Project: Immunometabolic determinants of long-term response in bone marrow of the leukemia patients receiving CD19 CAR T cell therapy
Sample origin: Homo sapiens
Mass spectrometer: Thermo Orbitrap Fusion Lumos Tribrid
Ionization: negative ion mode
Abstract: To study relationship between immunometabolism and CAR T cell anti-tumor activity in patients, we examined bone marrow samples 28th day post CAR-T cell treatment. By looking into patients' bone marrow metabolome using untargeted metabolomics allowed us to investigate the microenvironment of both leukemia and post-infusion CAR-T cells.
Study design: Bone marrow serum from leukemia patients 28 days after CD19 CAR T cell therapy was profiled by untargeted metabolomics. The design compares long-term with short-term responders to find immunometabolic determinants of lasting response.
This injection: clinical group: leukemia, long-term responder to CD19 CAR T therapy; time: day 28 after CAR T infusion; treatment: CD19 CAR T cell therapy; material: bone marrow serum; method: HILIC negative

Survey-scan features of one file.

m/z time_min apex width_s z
239.0673 2.34 1.4e5 37 -
249.1860 2.34 1.1e5 16 -
145.0143 2.34 1.1e5 14 -
200.1293 2.34 1.1e5 19 -
223.9970 2.34 1.0e5 13 -
215.1288 2.34 1.0e5 28 -
173.0819 2.34 1.0e5 19 -
232.9792 2.34 9.2e4 11 -
266.0610 2.34 9.0e4 12 -
353.2161 2.34 8.7e4 24 -
227.0922 2.34 8.7e4 7 -
279.1317 2.34 8.3e4 35 -
183.0117 2.34 8.1e4 16 -
157.0367 2.34 8.0e4 9 -
359.2080 2.34 7.3e4 10 -
151.0707 2.34 7.3e4 37 -
187.0614 2.34 7.2e4 5 -
163.0765 2.34 7.6e5 15 -
216.0778 2.34 5.8e5 25 1
196.9943 2.34 3.4e5 12 -
86.0247 2.34 3.2e5 19 -
291.1602 2.34 1.8e5 14 -
121.0444 2.34 1.6e5 18 -
343.2127 2.34 1.4e5 19 -
111.0088 2.34 1.4e5 19 -
233.0302 2.34 1.4e5 40 -
178.2951 2.34 1.4e5 8 -
277.1444 2.34 1.3e5 48 -
190.0510 2.34 1.3e5 36 -
279.1604 2.34 1.1e5 19 -
213.1131 2.34 1.0e5 17 -
361.1660 2.34 9.5e4 11 -
257.2394 2.34 9.2e4 19 -
280.6123 2.34 9.0e4 7 -
233.0569 2.34 8.9e4 23 -
323.1689 2.34 8.6e4 14 -
391.2861 2.34 8.5e4 11 -
273.1345 2.34 8.4e4 5 -
257.1396 2.34 8.2e4 23 -
214.0580 2.34 8.1e4 5 -
174.9546 2.34 8.0e4 3 -
207.0121 2.34 7.7e4 16 -
523.3642 2.34 7.5e4 6 -
132.9963 2.34 7.3e4 3 -
279.6142 2.35 1.0e6 13 2
148.0404 2.35 7.9e5 51 -
578.3472 2.35 7.0e5 25 1
117.0192 2.35 5.8e5 17 -
351.1637 2.35 3.6e5 16 -
72.9930 2.35 1.8e5 29 -
461.3125 2.35 1.7e5 14 -
602.8442 2.35 1.5e5 11 -
127.0400 2.35 1.4e5 20 -
185.0819 2.35 1.2e5 21 -
255.1966 2.35 1.1e5 16 -
761.5822 2.35 1.0e5 19 -
315.1272 2.35 1.0e5 13 -
319.2313 2.35 1.0e5 28 -
173.0356 2.35 9.5e4 21 -
115.9207 2.35 9.4e4 26 -
192.1155 2.35 9.0e4 3 -
375.1803 2.35 7.9e4 31 -
525.3802 2.35 7.8e4 28 -
185.9625 2.35 7.6e4 46 -
301.1058 2.36 8.1e5 20 -
172.9579 2.36 7.5e5 13 -
480.3100 2.36 6.9e5 39 -
165.0417 2.36 6.0e5 13 -
154.9477 2.36 4.2e5 20 -
295.1205 2.36 3.7e5 14 -
162.0197 2.36 2.6e5 16 -
237.1088 2.36 2.4e5 19 -
243.1795 2.36 2.3e5 16 -
504.3101 2.36 2.1e5 35 -
214.9653 2.36 2.0e5 15 -
285.9788 2.36 1.9e5 15 -
178.2986 2.36 1.6e5 7 -
100.9336 2.36 1.4e5 15 -
313.1751 2.36 1.3e5 19 -
136.9912 2.36 1.2e5 28 -
329.2336 2.36 1.2e5 14 -
351.2183 2.36 1.1e5 33 -
389.2335 2.36 1.1e5 10 -
245.1031 2.36 1.1e5 10 -
552.3322 2.36 1.0e5 26 -
367.1916 2.36 1.0e5 8 -
173.0913 2.36 9.8e4 21 -
485.2380 2.36 9.5e4 23 -
472.7308 2.36 8.9e4 20 -
298.2470 2.36 8.8e4 24 -
217.0030 2.36 8.7e4 28 -
223.0824 2.36 8.2e4 7 -
211.0978 2.36 7.4e4 11 -
226.0728 2.36 7.4e4 8 -
241.0724 2.36 7.1e4 4 -
270.2078 2.36 7.0e4 5 -
265.0633 2.37 8.7e5 15 2
580.3626 2.37 5.9e5 26 -
298.1563 2.37 4.0e5 25 -
313.1646 2.37 2.8e5 21 -
305.2157 2.37 2.4e5 23 -
96.9600 2.37 2.1e5 16 -
486.2526 2.37 1.5e5 19 -
583.3818 2.37 1.5e5 19 -
71.0502 2.37 1.5e5 17 -
478.2943 2.37 1.3e5 22 -
118.9327 2.37 1.3e5 49 -
269.9442 2.37 1.2e5 17 -
173.9575 2.37 1.0e5 11 -
484.2306 2.37 9.9e4 10 -
88.0040 2.37 9.8e4 19 -
276.0439 2.37 8.2e4 11 -
283.2723 2.37 7.4e4 9 -
229.1444 2.38 5.2e5 10 -
267.9462 2.38 1.4e5 17 -
111.0312 2.38 1.2e5 20 -
171.0663 2.38 1.2e5 20 -
299.0753 2.38 7.3e4 11 -
132.9234 2.39 1.2e5 17 -
287.6117 2.39 1.0e5 10 -
209.1545 2.39 8.6e4 13 -
149.0244 2.40 2.8e5 30 -
116.0099 2.40 2.7e5 99 -
277.1832 2.40 2.6e5 25 -
226.0675 2.40 2.4e5 14 -
215.0020 2.40 1.9e5 22 -
303.1603 2.40 1.7e5 11 -
215.0925 2.40 1.3e5 18 -
132.9002 2.40 1.1e5 8 -
297.1699 2.40 9.8e4 12 -
159.0663 2.40 9.8e4 32 -
287.9755 2.40 9.6e4 4 -
97.0659 2.40 8.0e4 31 -
205.0716 2.40 7.7e4 8 -
224.0719 2.41 8.7e5 13 2
115.0436 2.41 6.7e5 18 -
172.0880 2.41 6.4e5 26 -
253.1446 2.41 6.1e5 13 1
190.9653 2.41 5.0e5 12 -
300.1354 2.41 3.8e5 16 1
201.1132 2.41 2.0e5 17 -
115.0462 2.41 1.5e5 16 -
221.0669 2.41 1.4e5 12 -
524.2787 2.41 1.2e5 16 -
346.0000 2.41 1.2e5 14 -
157.0507 2.41 1.0e5 33 -
212.0022 2.41 9.3e4 30 -
218.0459 2.41 9.2e4 17 -
327.1909 2.41 9.0e4 27 -
290.1762 2.41 9.0e4 52 -
248.5818 2.41 8.4e4 19 -
166.0226 2.41 8.3e4 8 -
226.7610 2.41 8.2e4 18 -
217.1083 2.41 7.9e4 8 -
352.1670 2.41 7.8e4 11 -
173.9624 2.41 7.2e4 7 -
353.1989 2.41 7.1e4 12 -
294.6196 2.42 9.9e5 14 -
156.9446 2.42 6.9e5 72 -
232.0593 2.42 6.8e5 30 2
202.0510 2.42 6.4e5 31 -
237.0616 2.42 4.5e5 53 -
349.2022 2.42 2.4e5 9 -
140.9863 2.42 2.3e5 15 -
230.0618 2.42 2.2e5 13 -
483.7288 2.42 2.2e5 16 -
79.9573 2.42 2.2e5 22 -
481.3137 2.42 1.9e5 31 -
469.1720 2.42 1.9e5 17 -
556.3528 2.42 1.2e5 26 -
164.0798 2.42 1.1e5 18 -
233.0432 2.42 1.0e5 11 -
471.2240 2.42 9.1e4 7 -
260.0563 2.42 8.6e4 14 -
500.2793 2.42 8.5e4 21 -
505.3142 2.42 7.2e4 2 -
154.0987 2.42 7.0e4 6 -
78.9174 2.43 7.0e5 7 -
471.7285 2.43 4.3e5 23 2
470.2304 2.43 2.3e5 10 -
187.0976 2.43 1.5e5 27 -
224.0822 2.43 1.4e5 13 -
323.1867 2.43 1.0e5 18 -
329.1971 2.43 7.3e4 6 -
301.6276 2.44 1.1e5 15 -
115.0481 2.44 9.8e4 8 -
87.0110 2.44 8.7e4 10 -
158.9350 2.44 7.9e4 26 -
112.0153 2.45 4.5e5 10 -
175.0513 2.45 1.9e5 15 -
284.2231 2.45 1.3e5 19 -
427.1978 2.45 1.0e5 18 -
165.0193 2.46 8.1e5 10 -
476.2788 2.46 7.8e4 10 -
469.2269 2.47 7.4e5 12 -
225.5713 2.47 6.0e5 31 -
178.2963 2.47 1.8e5 6 -
164.0023 2.47 1.4e5 20 -
226.0575 2.47 1.1e5 15 -
225.1132 2.47 1.0e5 8 -
283.1915 2.47 7.4e4 3 -
227.0673 2.48 2.6e5 16 -
151.0612 2.48 8.6e4 6 -
287.0886 2.48 7.5e4 13 -
105.0167 2.48 7.2e4 34 -
181.8423 2.49 7.6e5 13 -
293.0879 2.49 4.9e5 12 1
224.7628 2.49 3.3e5 21 -
176.8497 2.49 3.3e5 14 -
241.9671 2.49 1.7e5 10 -
293.0770 2.49 9.4e4 6 -
159.9504 2.49 7.7e4 6 -
178.8535 2.49 7.6e4 9 -
195.1026 2.50 1.0e6 22 -
158.9501 2.50 6.2e5 11 -
373.1021 2.50 3.2e5 18 2
261.0744 2.50 3.0e5 13 -
115.9445 2.50 2.7e5 15 -
197.0432 2.50 2.5e5 15 -
243.9649 2.50 1.8e5 10 -
254.9333 2.50 1.7e5 10 -
283.9995 2.50 1.5e5 11 -
252.9353 2.50 1.4e5 20 -
238.8766 2.50 1.3e5 9 -
225.9720 2.50 1.1e5 15 -
449.1314 2.51 7.0e5 8 1
309.8974 2.51 3.4e5 14 1
375.1002 2.51 3.0e5 18 2
397.1693 2.51 1.4e5 14 -
240.8746 2.51 1.3e5 8 -
275.0160 2.51 1.1e5 6 -
610.3738 2.51 9.5e4 8 -
222.7649 2.52 3.8e5 23 -
307.8995 2.52 3.3e5 14 -
253.0694 2.53 1.1e5 5 -
179.8443 2.54 7.4e5 11 1
169.8496 2.54 3.4e5 24 -
274.0245 2.54 2.0e5 6 2
220.7669 2.54 1.9e5 22 -
182.8404 2.54 1.8e5 15 -
216.9481 2.54 1.1e5 5 -
218.9461 2.54 1.0e5 6 -
182.8249 2.55 4.0e5 9 -
184.8229 2.55 2.2e5 8 -
180.8271 2.55 2.0e5 7 -
308.9915 2.55 1.8e5 11 -
303.6812 2.55 1.8e5 13 -
306.9937 2.55 1.7e5 11 -
576.2504 2.55 1.6e5 10 1
259.9680 2.55 1.4e5 15 -
196.1060 2.55 1.3e5 23 -
276.0148 2.55 1.1e5 6 -
160.9220 2.55 9.1e4 10 -
308.0989 2.55 8.5e4 13 -
301.6832 2.56 1.4e5 13 -
162.8409 2.56 1.2e5 8 -
158.8451 2.56 1.2e5 8 -
216.8538 2.56 1.1e5 8 -
151.1128 2.56 1.1e5 19 -
239.1035 2.56 1.1e5 21 -
305.6793 2.56 1.0e5 13 -
451.1470 2.56 8.7e4 12 -
160.8430 2.57 2.4e5 8 -
243.7655 2.57 1.6e5 9 -
241.7677 2.57 9.2e4 11 -
271.9776 2.58 6.1e5 16 -
167.8515 2.58 2.6e5 27 -
574.2522 2.58 1.6e5 12 -
245.7635 2.58 9.3e4 11 -
177.8696 2.58 7.5e4 6 -
413.2912 2.59 1.2e5 18 -
171.8477 2.59 1.1e5 26 -
162.9199 2.59 8.8e4 12 -
270.9459 2.60 3.1e5 16 -
158.0612 2.61 8.0e4 44 -
261.0074 2.63 3.1e5 12 -
273.9755 2.64 5.9e5 16 -
241.1446 2.65 4.4e5 22 1
272.9438 2.65 3.2e5 16 -
194.9058 2.65 1.9e5 3 -
80.9189 2.67 6.7e5 5 -
226.0729 2.68 7.8e4 15 -
239.0783 2.68 7.7e4 15 -
164.0434 2.70 2.5e5 24 -
471.1877 2.71 2.4e5 22 -
290.9688 2.72 8.5e4 12 -
151.9482 2.73 2.3e5 59 -
179.0381 2.73 2.1e5 11 -
263.9498 2.73 1.1e5 13 -
163.0401 2.74 2.1e5 35 -
114.0277 2.75 2.6e5 33 -
131.0378 2.75 7.2e4 30 -
213.0171 2.77 1.0e6 19 -
215.0141 2.77 3.8e5 18 -
376.0135 2.77 2.2e5 18 -
228.0281 2.77 2.0e5 15 -
255.0473 2.77 1.4e5 18 -
132.9964 2.77 1.2e5 15 -
132.0747 2.77 1.2e5 33 -
201.1132 2.78 1.5e5 20 -
85.0295 2.79 1.2e6 57 1
201.9575 2.79 5.3e5 168 -
195.0874 2.79 2.9e5 14 -
285.9789 2.80 1.4e5 21 -
150.0489 2.80 7.9e4 34 -
135.0663 2.81 3.6e5 14 -
309.1193 2.81 1.9e5 14 -
132.0383 2.81 1.7e5 32 -
118.9922 2.81 1.2e5 88 -
240.0361 2.82 7.2e4 18 -
345.9999 2.83 1.2e5 24 -
287.9754 2.83 9.6e4 8 -
461.3125 2.83 9.0e4 26 -
137.0949 2.84 2.1e5 19 -
267.0721 2.84 1.7e5 29 -
149.0455 2.85 1.4e6 34 -
71.0138 2.85 4.8e5 62 -
171.0564 2.86 2.7e5 71 -
180.0302 2.86 2.2e5 34 -
137.0356 2.86 7.4e4 25 -
141.9363 2.86 7.0e4 90 -
80.9651 2.87 1.6e5 90 -
197.0680 2.87 1.2e5 32 -
99.0451 2.89 3.7e5 21 -
119.0349 2.90 5.1e5 279 -
146.0247 2.90 2.2e5 53 -
178.0439 2.90 1.5e5 30 -
292.1918 2.90 1.1e5 75 -
195.1391 2.90 7.1e4 111 -
147.9465 2.91 1.3e5 81 -
87.0106 2.91 1.2e5 26 -
206.1550 2.91 1.1e5 163 -
87.0111 2.91 7.8e4 22 -
166.0146 2.92 1.3e5 157 -
140.0101 2.93 9.2e4 15 -
237.1088 2.95 1.7e5 57 -
249.1860 2.96 9.9e4 40 -
306.0443 2.99 1.1e5 35 -
287.9840 3.01 7.0e4 7 -
288.0025 3.04 1.9e5 188 -
223.1340 3.07 8.9e4 163 -
279.0724 3.10 1.9e5 45 -
223.0284 3.11 2.6e5 119 -
215.1288 3.11 8.0e4 55 -
165.0557 3.13 8.0e5 27 1
143.0713 3.13 2.4e5 28 -
294.0830 3.17 1.2e5 31 -
415.1151 3.19 1.2e5 30 1
742.5405 3.30 8.0e4 26 -
145.0506 3.32 1.5e5 41 -
102.0277 3.35 2.0e5 34 -
151.0449 3.36 1.2e5 20 -
473.3488 3.37 6.5e5 22 1
160.9374 3.37 1.5e5 7 -
269.9837 3.41 2.1e5 31 -
138.0560 3.41 1.0e5 21 -
290.9971 3.41 9.2e4 69 -
467.1538 3.41 8.0e4 46 -
791.5650 3.41 7.5e4 17 -
257.0780 3.43 5.9e5 17 1
293.0517 3.43 3.6e5 13 1
790.5612 3.44 1.7e5 11 -
275.0410 3.44 1.3e5 11 -
486.2536 3.44 1.1e5 16 -
789.5502 3.44 7.0e4 9 -
102.0097 3.45 1.7e5 34 -
101.0270 3.45 1.3e5 18 -
449.0860 3.45 9.8e4 27 -
147.0299 3.46 1.2e5 81 -
282.1319 3.46 1.1e5 29 -
255.0475 3.46 8.9e4 53 -
121.9917 3.46 8.3e4 87 -
472.1548 3.46 7.3e4 14 -
281.0891 3.47 1.0e5 9 -
307.0672 3.48 8.5e4 20 -
111.0088 3.49 7.0e5 22 -
788.5457 3.49 1.2e5 11 -
175.0248 3.49 8.7e4 51 -
279.1575 3.49 8.7e4 19 -
251.0783 3.50 7.8e4 13 -
99.0088 3.51 1.2e6 25 -
142.9986 3.51 1.1e6 22 -
305.0127 3.51 7.5e5 20 1
83.0138 3.51 2.2e5 20 -
227.9998 3.51 2.0e5 18 -
314.1112 3.51 1.6e5 19 -
208.9855 3.51 1.1e5 21 -
173.0091 3.52 1.3e6 20 1
279.1317 3.52 5.2e5 30 1
295.0307 3.52 3.1e5 21 -
471.1513 3.52 2.9e5 14 -
145.0142 3.52 2.0e5 20 -
453.1408 3.52 1.7e5 13 -
255.0189 3.52 1.3e5 18 -
485.2033 3.52 1.2e5 15 -
190.0358 3.52 7.5e4 20 -
279.1416 3.53 4.2e5 33 1
448.0836 3.53 2.8e5 31 -
545.1883 3.53 2.0e5 19 1
359.1099 3.53 7.9e4 26 -
